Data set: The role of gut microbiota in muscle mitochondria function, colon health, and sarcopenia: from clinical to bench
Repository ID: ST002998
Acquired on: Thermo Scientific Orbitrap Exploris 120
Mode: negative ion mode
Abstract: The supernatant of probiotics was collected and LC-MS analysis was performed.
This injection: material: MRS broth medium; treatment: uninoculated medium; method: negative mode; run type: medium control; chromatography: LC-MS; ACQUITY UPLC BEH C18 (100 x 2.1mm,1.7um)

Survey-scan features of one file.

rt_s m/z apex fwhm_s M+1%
202 406.2 2.5e6 3 16
202 145.1 9.1e6 3 6
202 764.9 3.1e6 3 41
202 765.4 2.7e6 3 17
203 179.1 1.4e8 2 12
203 819.4 4.3e6 3 44
204 161.0 1.2e7 3 -
204 409.2 5.8e6 2 -
204 409.7 3.4e6 2 -
204 381.1 2.4e6 2 -
204 199.1 2.2e7 3 -
204 261.1 1.7e7 3 7
204 290.1 1.0e7 4 -
204 343.1 4.1e6 3 -
204 425.1 2.6e6 4 -
205 170.0 7.2e7 3 5
205 88.0 4.8e7 3 -
205 416.1 4.1e7 3 13
205 334.0 3.5e7 3 9
205 498.1 3.1e7 3 15
205 252.0 1.2e7 3 7
205 445.1 1.2e7 3 -
205 527.1 1.2e7 3 -
205 609.1 8.8e6 2 -
205 363.1 8.0e6 3 -
205 686.0 3.6e6 3 -
205 281.1 3.3e6 3 -
205 604.0 2.1e6 3 -
206 580.1 2.0e7 3 17
206 662.1 1.5e7 3 22
206 744.1 9.7e6 3 21
206 826.1 3.6e6 3 -
206 768.0 2.6e6 3 23
206 908.1 2.4e6 3 -
206 850.0 2.3e6 3 29
206 932.0 2.2e6 3 29
206 141.0 3.0e8 6 4
206 387.0 1.4e8 5 12
206 305.0 1.3e8 5 9
206 469.0 1.0e8 5 14
206 551.0 7.0e7 3 16
206 223.0 4.5e7 5 8
206 633.0 4.2e7 3 18
206 715.0 2.8e7 3 20
206 797.0 8.9e6 3 26
206 657.0 8.0e6 4 18
206 821.0 6.4e6 3 16
206 575.0 6.1e6 5 15
206 879.0 5.0e6 3 25
206 903.0 4.4e6 3 27
206 509.0 4.4e6 5 -
206 427.0 3.6e6 6 -
206 985.0 3.5e6 3 33
206 345.0 3.3e6 7 -
206 961.0 2.6e6 3 43
206 411.0 2.2e6 5 -
206 1067.0 2.2e6 3 24
206 70.3 2.0e6 3 -
207 739.0 6.4e6 4 18
207 493.0 3.3e6 5 -
207 229.1 2.8e6 3 -
207 212.1 1.9e6 5 -
208 446.1 1.4e7 3 13
208 364.1 1.3e7 3 13
208 528.1 1.0e7 3 15
208 282.1 7.3e6 3 8
208 610.1 6.6e6 3 20
208 692.1 5.0e6 3 22
208 774.1 2.4e6 3 -
208 200.1 4.2e7 3 8
208 118.1 2.3e7 5 -
208 259.1 1.1e7 3 -
209 124.0 6.5e6 7 -
209 99.0 2.9e6 9 -
210 552.3 2.6e6 3 31
210 165.0 5.9e7 2 6
210 298.1 4.5e6 3 -
210 305.1 3.1e6 2 -
211 445.2 2.6e6 3 23
211 512.2 2.1e6 3 25
211 374.2 2.1e6 3 16
212 258.2 5.1e6 4 -
212 225.1 2.6e6 3 -
213 525.2 1.9e6 3 25
214 290.1 4.6e7 7 12
214 259.1 1.7e7 3 12
214 351.1 2.8e6 5 18
214 74.0 9.6e6 4 -
214 131.0 2.8e6 3 -
215 370.2 4.3e6 3 19
215 317.1 3.0e6 3 13
215 344.1 2.0e6 3 -
215 542.3 2.0e6 3 26
216 164.0 3.3e7 3 -
216 245.1 1.7e7 3 16
216 506.2 1.4e7 3 20
216 341.1 6.2e6 3 13
217 145.0 2.9e6 3 -
218 202.1 3.3e6 7 -
218 612.3 2.2e6 3 29
218 161.0 1.2e7 3 7
218 497.2 3.4e6 3 22
219 195.1 3.7e7 4 7
220 187.0 1.2e7 3 7
220 262.1 8.5e6 3 10
220 258.2 3.4e6 3 -
220 190.1 3.4e6 10 -
220 453.2 3.2e6 3 24
220 245.1 2.9e7 3 -
220 104.0 2.2e7 3 4
220 131.0 1.6e7 3 4
220 211.1 6.4e6 3 8
220 280.1 3.5e6 3 10
220 548.1 2.8e6 3 21
220 103.0 2.6e6 3 -
220 113.0 2.4e6 3 -
220 316.1 1.9e6 4 -
221 177.0 6.1e7 3 7
221 307.1 1.1e7 3 13
221 154.1 5.5e6 4 8
221 576.2 3.4e6 3 23
223 101.0 3.9e7 4 5
223 244.2 1.9e6 3 -
224 231.1 4.5e6 3 -
226 588.1 2.6e6 3 21
226 117.0 7.5e7 3 5
226 73.0 9.3e6 3 -
226 188.1 5.9e6 3 8
226 99.0 2.1e6 3 -
227 103.0 3.3e6 5 -
228 316.1 1.6e7 3 11
228 242.1 8.4e6 3 -
228 186.0 2.5e6 3 8
228 421.2 2.1e6 3 21
228 326.1 2.0e6 5 12
228 147.0 9.3e6 7 -
229 284.1 2.7e6 3 -
230 174.0 3.3e7 3 7
230 179.1 9.8e6 3 7
230 239.1 4.0e6 3 12
230 214.0 1.2e7 3 5
230 407.2 3.7e6 4 -
230 275.1 3.0e6 3 -
230 280.1 2.1e6 5 8
231 146.0 1.2e8 3 -
231 257.1 2.5e7 3 11
231 128.0 6.9e6 3 -
231 261.1 6.4e6 3 11
231 227.1 5.3e6 3 10
231 527.2 4.0e6 3 -
231 102.1 3.2e6 3 -
231 315.1 3.0e6 3 -
231 266.1 2.1e6 4 14
232 243.1 3.1e7 3 3
232 304.1 5.5e6 3 11
232 338.1 5.3e6 3 15
232 685.3 3.7e6 3 33
232 393.2 3.1e6 3 25
232 244.1 2.9e6 4 -
232 231.1 2.3e6 3 25
232 685.8 2.2e6 3 -
232 288.1 2.2e6 5 18
232 293.1 2.0e6 6 -
232 488.2 1.2e7 3 22
232 160.0 5.6e6 4 -
232 373.1 1.9e6 3 18
233 265.1 2.3e6 3 -
234 401.1 8.8e7 3 15
234 133.0 4.8e7 3 4
234 132.0 3.5e7 3 -
234 474.1 3.4e7 3 17
234 341.1 1.3e7 3 14
234 115.0 4.7e6 3 -
234 247.1 4.1e6 3 -
234 384.1 1.9e6 3 13
235 407.2 3.4e6 3 19
236 233.1 3.5e6 3 -
236 163.0 3.0e6 4 -
237 346.1 4.1e6 4 -
237 393.2 3.6e6 3 -
238 217.1 5.0e6 3 -
238 256.1 4.1e6 3 -
238 274.1 2.4e6 3 -
238 304.1 5.0e6 5 13
238 361.1 2.2e6 8 16
240 190.0 5.4e6 7 -
240 290.1 2.9e6 3 11
241 323.0 6.0e6 3 10
242 308.1 5.5e6 4 13
242 219.1 2.2e6 3 -
244 203.1 1.1e7 3 7
244 294.1 1.9e6 3 -
246 290.1 3.2e6 5 11
246 97.0 6.9e7 3 1
246 196.9 5.2e6 3 -
247 194.9 4.9e7 3 -
250 322.0 3.0e6 4 -
252 173.0 2.1e6 3 -
252 216.1 2.3e6 4 9
252 274.1 2.2e6 3 -
